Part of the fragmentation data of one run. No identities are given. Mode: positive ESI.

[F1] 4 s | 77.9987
m/z 56.9650: 30 | 61.0109: 362 | 62.9900: 32 | 63.9978: 999

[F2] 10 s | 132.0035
m/z 72.9371: 999 | 78.9988: 45 | 88.0041: 59 | 89.0019: 35 | 90.9476: 77 | 113.9636: 737 | 114.9650: 33 | 115.9640: 129 | 117.9594: 65 | 127.9792: 30

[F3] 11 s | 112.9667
m/z 64.0442: 14 | 67.0542: 16 | 69.0696: 17 | 70.9417: 28 | 71.9401: 20 | 72.9371: 999 | 79.0542: 38 | 86.9526: 18 | 95.0852: 17 | 96.0806: 68

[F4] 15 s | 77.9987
m/z 56.9649: 171 | 59.0568: 34 | 60.2951: 32 | 61.0108: 361 | 62.0185: 39 | 63.9978: 999

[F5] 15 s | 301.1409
m/z 113.9634: 62 | 167.0710: 71 | 167.8871: 60 | 190.8728: 314 | 197.8893: 68 | 208.8830: 299 | 218.8673: 999 | 236.8779: 738 | 253.8786: 67 | 301.1396: 108

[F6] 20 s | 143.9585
m/z 62.9292: 49 | 70.0125: 45 | 84.9596: 999 | 85.9453: 62 | 103.9555: 383 | 104.0085: 118 | 108.9612: 44 | 121.9661: 118 | 122.0190: 118 | 126.9721: 59

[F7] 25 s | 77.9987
m/z 51.1382: 37 | 56.9649: 114 | 61.0107: 399 | 63.9979: 999 | 65.7006: 49 | 76.3471: 48

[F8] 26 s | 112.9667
m/z 51.0595: 10 | 67.0542: 21 | 69.0697: 12 | 70.9417: 18 | 71.9401: 28 | 72.9370: 999 | 79.0539: 31 | 79.9964: 16 | 89.0018: 33 | 90.9477: 29

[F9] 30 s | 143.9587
m/z 70.0125: 51 | 84.9596: 999 | 85.9454: 50 | 97.1011: 55 | 103.9554: 368 | 104.0085: 118 | 108.9612: 65 | 121.9660: 129 | 122.0190: 99 | 126.9717: 47

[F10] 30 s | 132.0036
m/z 72.9370: 999 | 78.9988: 54 | 79.9966: 28 | 88.0041: 75 | 89.0018: 38 | 90.9475: 85 | 113.9635: 736 | 115.9639: 138 | 117.9594: 73 | 127.9791: 34

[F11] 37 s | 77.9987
m/z 56.9649: 344 | 59.4231: 43 | 61.0108: 425 | 62.0187: 50 | 63.1232: 40 | 63.9978: 999

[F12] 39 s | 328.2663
m/z 75.0260: 263 | 98.9840: 290 | 172.8618: 81 | 190.8721: 312 | 208.8828: 374 | 218.8669: 546 | 236.8773: 349 | 245.8662: 60 | 246.8619: 999 | 264.8723: 432

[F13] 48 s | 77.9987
m/z 56.9648: 308 | 59.6597: 50 | 60.2932: 53 | 61.0107: 460 | 63.9978: 999 | 66.1351: 59

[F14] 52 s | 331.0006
m/z 91.0541: 999 | 92.0574: 128 | 98.9841: 666 | 149.0229: 492 | 149.0597: 104 | 204.8729: 119 | 208.8664: 89 | 219.8974: 96 | 226.8781: 124 | 248.8630: 325

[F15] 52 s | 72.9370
m/z 51.2442: 190 | 51.7080: 218 | 55.0542: 473 | 57.2877: 186 | 67.3691: 217 | 72.9369: 999

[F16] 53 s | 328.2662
m/z 75.0260: 395 | 98.9840: 431 | 172.8616: 86 | 190.8716: 274 | 208.8827: 267 | 218.8669: 555 | 236.8775: 339 | 245.8656: 101 | 246.8619: 999 | 264.8725: 370

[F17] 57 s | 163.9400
m/z 72.9371: 162 | 74.9527: 154 | 82.0137: 905 | 84.9596: 999 | 85.9629: 163 | 86.9557: 157 | 100.0242: 205 | 100.9907: 149 | 118.9424: 242 | 146.9963: 195

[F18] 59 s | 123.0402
m/z 56.9650: 448 | 61.0074: 958 | 68.9821: 208 | 70.0125: 999 | 77.0202: 60 | 79.0177: 344 | 82.0136: 170 | 86.0254: 43 | 86.9926: 206 | 100.0242: 33

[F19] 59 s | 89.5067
m/z 56.9650: 999 | 58.9607: 10 | 60.9578: 50 | 61.0074: 101 | 61.0285: 17 | 70.0125: 112 | 70.9804: 50 | 72.0441: 14 | 72.0807: 46 | 79.0177: 56

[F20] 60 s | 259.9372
m/z 84.9596: 495 | 129.0225: 205 | 173.0485: 994 | 190.9438: 368 | 191.0590: 618 | 199.9408: 213 | 200.9373: 484 | 217.9516: 198 | 218.9429: 310 | 219.0539: 999

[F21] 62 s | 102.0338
m/z 56.9650: 957 | 60.9578: 65 | 61.0074: 289 | 70.0126: 388 | 70.9804: 60 | 72.0090: 23 | 74.0964: 16 | 79.0177: 133 | 84.9596: 999 | 86.0255: 20

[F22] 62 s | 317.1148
m/z 84.9596: 445 | 155.8882: 88 | 186.9225: 131 | 206.8885: 167 | 214.9174: 944 | 224.8989: 102 | 230.8898: 999 | 234.8831: 149 | 234.9345: 137 | 248.9008: 177

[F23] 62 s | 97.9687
m/z 56.9650: 307 | 60.9866: 17 | 70.0126: 20 | 71.0603: 36 | 72.9371: 76 | 77.9986: 37 | 78.9970: 20 | 82.0286: 999 | 87.0039: 32 | 90.9475: 20

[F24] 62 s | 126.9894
m/z 56.9650: 80 | 68.9821: 227 | 80.9926: 65 | 81.0698: 39 | 82.0136: 346 | 84.9596: 999 | 86.9926: 127 | 99.0031: 42 | 100.0244: 73 | 110.0086: 291

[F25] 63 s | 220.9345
m/z 78.9969: 132 | 84.9597: 259 | 90.9765: 838 | 121.9771: 173 | 123.9754: 83 | 130.0078: 999 | 139.9876: 183 | 161.0124: 72 | 202.0147: 46 | 203.0585: 142

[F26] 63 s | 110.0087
m/z 56.9650: 814 | 61.0074: 792 | 70.0125: 999 | 72.9370: 139 | 77.0203: 61 | 77.9986: 126 | 79.0177: 438 | 86.0256: 43 | 87.0039: 104 | 88.0042: 60

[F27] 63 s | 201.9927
m/z 78.9969: 321 | 84.9595: 559 | 97.9686: 198 | 101.9496: 197 | 102.0128: 157 | 113.9634: 367 | 130.0077: 999 | 137.9637: 166 | 141.9584: 283 | 161.0118: 581

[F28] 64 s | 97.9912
m/z 55.0181: 31 | 56.9650: 144 | 60.9865: 12 | 70.0126: 12 | 71.0604: 33 | 72.9371: 46 | 77.9987: 25 | 82.0287: 999 | 87.0040: 16 | 90.9476: 15

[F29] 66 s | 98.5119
m/z 56.9650: 149 | 61.0074: 50 | 70.0125: 66 | 71.0603: 38 | 72.9370: 15 | 79.0177: 29 | 82.0286: 999

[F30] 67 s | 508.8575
m/z 90.9764: 999 | 158.9643: 348 | 323.8879: 75 | 349.0054: 76 | 361.9878: 112 | 420.8981: 90 | 423.1898: 82 | 433.7805: 88 | 455.9778: 85 | 460.7869: 74

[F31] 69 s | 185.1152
m/z 84.9596: 999 | 98.9611: 72 | 99.9691: 231 | 114.9563: 72 | 115.9638: 59 | 117.9796: 115 | 125.9861: 283 | 143.0632: 37 | 143.9588: 79 | 185.1142: 124

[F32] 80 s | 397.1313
m/z 69.0335: 34 | 184.0635: 33 | 191.9364: 33 | 201.0400: 55 | 202.0595: 167 | 203.0523: 895 | 204.0553: 36 | 210.0459: 35 | 217.0680: 999 | 218.0722: 39

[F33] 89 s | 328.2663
m/z 75.0260: 886 | 98.9840: 999 | 115.9550: 207 | 145.9660: 142 | 183.9807: 137 | 184.0633: 183 | 191.0232: 261 | 206.9945: 152 | 232.0028: 289 | 268.0231: 380

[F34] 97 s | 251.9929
m/z 59.0492: 199 | 101.0595: 76 | 105.0331: 91 | 120.0568: 999 | 121.0599: 85 | 131.0009: 54 | 149.0232: 651 | 150.0259: 54 | 152.0468: 120 | 163.0750: 121

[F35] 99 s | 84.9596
m/z 56.9650: 999 | 57.0337: 273 | 67.0166: 389 | 67.0542: 861 | 84.9596: 523

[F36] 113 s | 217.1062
m/z 69.0698: 72 | 83.0490: 145 | 101.0596: 64 | 111.0439: 324 | 111.1164: 39 | 155.0700: 645 | 156.0733: 35 | 173.0805: 504 | 199.0958: 40 | 217.1050: 999

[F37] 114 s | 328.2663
m/z 75.0260: 844 | 98.9841: 999 | 113.9635: 171 | 117.0729: 76 | 132.9583: 57 | 174.9695: 51 | 181.9899: 222 | 197.9849: 64 | 246.8613: 41 | 286.2202: 83

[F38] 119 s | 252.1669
m/z 59.0491: 90 | 90.8724: 56 | 111.9834: 56 | 120.0570: 999 | 121.0602: 118 | 149.0232: 703 | 150.0264: 102 | 163.0756: 130 | 194.9411: 81 | 205.8531: 74

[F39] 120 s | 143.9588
m/z 55.0543: 48 | 84.9595: 999 | 85.9452: 47 | 97.1009: 62 | 102.0128: 44 | 103.9554: 213 | 104.0085: 140 | 121.9658: 71 | 122.0191: 123 | 126.9717: 41

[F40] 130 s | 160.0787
m/z 56.9424: 89 | 72.9371: 149 | 75.0260: 144 | 92.0525: 107 | 97.9687: 254 | 113.9636: 999 | 118.0318: 214 | 127.9793: 57 | 133.0645: 117 | 141.9587: 117

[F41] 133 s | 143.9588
m/z 55.0544: 47 | 81.0697: 41 | 83.0854: 52 | 84.9596: 999 | 97.1010: 47 | 103.9554: 99 | 104.0085: 113 | 121.9658: 53 | 122.0190: 104 | 126.9719: 43

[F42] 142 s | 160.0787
m/z 56.9424: 78 | 72.9370: 139 | 75.0260: 102 | 92.0526: 81 | 97.9686: 239 | 113.9635: 999 | 118.0317: 153 | 127.9792: 46 | 133.0647: 103 | 141.9585: 118

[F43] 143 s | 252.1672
m/z 59.0493: 97 | 105.0336: 85 | 112.0807: 65 | 120.0568: 999 | 121.0601: 87 | 139.8294: 65 | 149.0233: 785 | 150.0257: 78 | 163.0750: 128 | 212.0376: 121

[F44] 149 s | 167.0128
m/z 59.0493: 44 | 73.0647: 115 | 84.9596: 999 | 105.9628: 142 | 107.0853: 44 | 111.0208: 50 | 125.9862: 58 | 126.9720: 45 | 149.0241: 72 | 149.0452: 52

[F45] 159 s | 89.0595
m/z 56.9649: 758 | 61.0284: 999 | 70.0650: 196 | 72.0443: 311

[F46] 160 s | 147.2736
m/z 96.0396: 211 | 96.9609: 596 | 97.8950: 150 | 104.9016: 151 | 105.9537: 263 | 107.0215: 163 | 124.0147: 185 | 126.1550: 154 | 128.9503: 999 | 130.0078: 288

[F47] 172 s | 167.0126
m/z 73.0647: 114 | 84.9596: 999 | 105.9628: 121 | 107.0853: 49 | 111.0204: 54 | 125.9860: 42 | 126.9719: 53 | 142.9669: 44 | 149.0237: 85 | 149.0445: 61

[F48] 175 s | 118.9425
m/z 56.9423: 38 | 58.0653: 37 | 72.9371: 74 | 75.0261: 105 | 78.9985: 84 | 88.0042: 74 | 91.0540: 999 | 100.9566: 62 | 102.0131: 112 | 115.9640: 171

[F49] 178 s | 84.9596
m/z 56.9649: 999 | 57.0335: 249 | 67.0166: 274 | 67.0541: 493 | 84.9597: 919

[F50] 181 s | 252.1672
m/z 50.9738: 45 | 59.0492: 74 | 79.9583: 45 | 105.0333: 78 | 120.0569: 999 | 121.0607: 70 | 149.0233: 558 | 150.0266: 67 | 163.0753: 125 | 236.1709: 51

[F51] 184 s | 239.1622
m/z 59.0491: 236 | 77.0383: 43 | 105.0334: 999 | 119.0856: 44 | 123.0802: 41 | 129.9569: 37 | 157.0490: 79 | 163.0753: 683

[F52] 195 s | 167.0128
m/z 59.0494: 41 | 73.0648: 115 | 84.9596: 999 | 105.9629: 115 | 111.0205: 57 | 124.9561: 44 | 125.9860: 46 | 142.9668: 46 | 149.0235: 63 | 149.0448: 53

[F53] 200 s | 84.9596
m/z 56.9650: 999 | 67.0540: 522 | 84.9595: 564

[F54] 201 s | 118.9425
m/z 56.9423: 76 | 58.0653: 38 | 60.9865: 34 | 72.9368: 84 | 75.0259: 63 | 91.0541: 999 | 100.9565: 35 | 102.0128: 65 | 115.9641: 116 | 118.9425: 35

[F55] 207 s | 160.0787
m/z 56.9424: 72 | 72.9370: 156 | 75.0260: 112 | 92.0524: 104 | 97.9686: 205 | 113.9635: 999 | 118.0317: 166 | 127.9792: 54 | 133.0646: 83 | 141.9586: 105

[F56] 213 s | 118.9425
m/z 56.9424: 29 | 56.9649: 34 | 72.9369: 97 | 75.0258: 68 | 77.0226: 29 | 88.0039: 75 | 90.9475: 29 | 91.0541: 999 | 102.0125: 61 | 115.9640: 121

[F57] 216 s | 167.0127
m/z 59.0492: 36 | 73.0647: 137 | 84.9596: 999 | 105.9629: 123 | 107.0855: 40 | 111.0205: 51 | 126.9720: 54 | 142.9670: 59 | 149.0235: 76 | 149.0446: 49

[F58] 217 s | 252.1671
m/z 59.0492: 100 | 120.0570: 999 | 121.0593: 87 | 143.0487: 73 | 149.0230: 700 | 150.0269: 94 | 152.0462: 81 | 163.0755: 106 | 193.9157: 84 | 194.9413: 91

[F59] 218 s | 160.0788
m/z 56.9424: 80 | 72.9370: 140 | 75.0259: 107 | 92.0525: 86 | 97.9686: 254 | 113.9635: 999 | 118.0317: 187 | 127.9791: 54 | 133.0647: 92 | 141.9583: 120

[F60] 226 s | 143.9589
m/z 55.0544: 48 | 83.0853: 43 | 84.9596: 999 | 85.9455: 55 | 97.1011: 71 | 103.9555: 105 | 104.0085: 80 | 108.9615: 38 | 122.0190: 84 | 126.9718: 49

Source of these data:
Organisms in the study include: Aspergillaceae sp., Meruliaceae sp.
MS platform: Q Exactive Plus
Extract: ethanol swab extract
Material: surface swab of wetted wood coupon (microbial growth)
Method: reverse phase LC-MS/MS, Q Exactive Plus
Data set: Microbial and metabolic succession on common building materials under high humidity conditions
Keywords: metabolomics, built environment, wood
Accession: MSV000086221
